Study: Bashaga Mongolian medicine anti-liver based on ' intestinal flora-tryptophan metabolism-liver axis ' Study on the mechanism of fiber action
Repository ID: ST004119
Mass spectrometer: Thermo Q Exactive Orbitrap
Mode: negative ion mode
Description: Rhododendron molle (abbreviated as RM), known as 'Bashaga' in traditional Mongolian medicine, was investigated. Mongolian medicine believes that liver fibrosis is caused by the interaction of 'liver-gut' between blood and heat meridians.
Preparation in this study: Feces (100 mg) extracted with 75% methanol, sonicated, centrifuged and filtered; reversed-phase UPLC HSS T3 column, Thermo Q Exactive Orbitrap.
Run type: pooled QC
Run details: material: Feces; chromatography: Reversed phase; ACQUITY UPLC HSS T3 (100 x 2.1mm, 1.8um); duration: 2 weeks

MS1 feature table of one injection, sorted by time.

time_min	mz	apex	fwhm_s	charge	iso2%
0.95	209.949	9.2e6	6	1	14
0.95	134.894	8.8e5	10	-	-
0.99	275.906	1.1e6	12	-	-
1.02	386.939	2.0e7	8	1	42
1.02	306.939	1.1e7	8	1	24
1.02	402.917	9.7e6	8	1	25
1.02	500.920	4.4e6	8	-	-
1.02	516.897	4.4e6	8	1	43
1.02	472.925	4.4e6	8	1	54
1.02	130.982	3.8e6	12	1	15
1.02	192.958	3.8e6	10	1	14
1.02	502.918	2.8e6	8	1	25
1.02	501.921	2.6e6	8	-	-
1.02	403.930	2.2e6	8	1	42
1.02	358.944	2.0e6	8	-	-
1.02	426.919	1.8e6	8	-	-
1.02	488.902	1.6e6	8	-	-
1.02	278.944	1.4e6	8	1	29
1.02	419.907	1.3e6	8	1	25
1.02	428.916	1.0e6	8	-	-
1.02	532.875	1.0e6	8	-	-
1.02	586.905	1.0e6	8	-	-
1.02	390.933	1.0e6	8	-	-
1.02	427.920	9.1e5	8	-	-
1.02	359.945	8.8e5	8	-	-
1.02	279.920	8.4e5	8	1	53
1.02	289.937	8.1e5	10	-	-
1.02	360.942	7.8e5	8	1	-
1.02	587.906	7.6e5	8	-	-
1.02	588.903	7.6e5	8	-	-
1.02	146.960	7.6e5	12	-	-
1.02	293.944	5.9e5	8	-	-
1.05	272.959	6.7e7	10	1	27
1.05	289.949	3.5e7	10	1	27
1.05	158.978	2.0e7	12	1	15
1.05	288.937	9.4e6	10	1	13
1.05	244.964	8.0e6	10	1	27
1.05	175.968	5.5e6	10	1	11
1.05	261.954	4.5e6	10	1	29
1.05	174.955	3.6e6	12	1	-
1.05	159.978	2.4e6	12	1	6
1.05	262.930	2.2e6	10	1	64
1.05	305.927	1.8e6	10	-	-
1.05	114.988	1.7e6	12	1	12
1.05	276.954	1.1e6	10	-	-
1.05	389.887	5.3e5	8	-	-
1.09	115.919	4.9e6	8	-	-
1.09	132.922	1.4e6	10	-	-
1.09	340.946	1.3e6	10	-	-
1.09	207.931	1.1e6	11	-	-
1.09	470.904	7.8e5	8	-	-
1.09	259.079	7.1e5	8	-	-
1.09	116.920	5.6e5	11	-	-
1.13	226.966	5.8e6	13	-	-
1.13	242.940	3.7e6	6	-	-
1.13	310.927	3.0e6	6	-	-
1.13	326.901	2.8e6	6	-	-
1.13	294.953	1.5e6	6	-	-
1.13	228.963	8.9e5	6	-	-
1.13	396.886	8.5e5	6	-	-
1.13	244.938	8.0e5	6	-	-
1.13	412.861	6.8e5	8	1	-
1.13	508.869	6.3e5	8	-	-
1.16	112.984	3.4e6	9	-	-
1.16	394.889	3.1e6	6	-	-
1.16	128.958	2.6e6	9	-	-
1.16	378.915	1.7e6	6	-	-
1.16	264.935	1.1e6	9	-	-
1.20	129.975	9.0e5	9	-	-
1.20	154.061	5.7e5	10	-	-
1.23	118.050	1.2e6	10	-	-
1.23	104.034	5.9e5	8	-	-
1.27	145.061	7.3e5	8	-	-
1.27	343.892	6.8e5	14	-	-
1.27	132.029	6.0e5	10	-	-
1.30	215.032	4.8e7	8	1	33
1.30	197.807	3.3e7	8	1	47
1.30	195.810	2.7e7	8	-	-
1.30	146.045	1.3e7	8	1	-
1.30	134.894	6.2e6	12	-	-
1.30	278.981	4.9e6	8	-	-
1.30	162.838	4.9e6	8	-	-
1.30	226.039	4.4e6	8	1	4
1.30	424.032	3.5e6	6	-	-
1.30	201.801	3.4e6	8	-	-
1.30	128.034	2.0e6	10	-	-
1.30	136.891	1.9e6	10	-	-
1.30	214.048	1.6e6	10	-	-
1.30	164.835	1.4e6	8	-	-
1.30	193.815	1.4e6	10	-	-
1.30	113.023	1.3e6	8	-	-
1.30	267.944	1.3e6	12	-	-
1.30	273.038	9.0e5	10	1	-
1.30	241.012	8.3e5	10	-	-
1.30	260.035	8.0e5	10	-	-
1.30	275.054	8.0e5	6	-	-
1.30	207.836	7.7e5	6	-	-
1.30	135.894	6.4e5	12	-	-
1.30	196.811	5.6e5	8	-	-
1.33	193.035	7.6e6	10	1	-
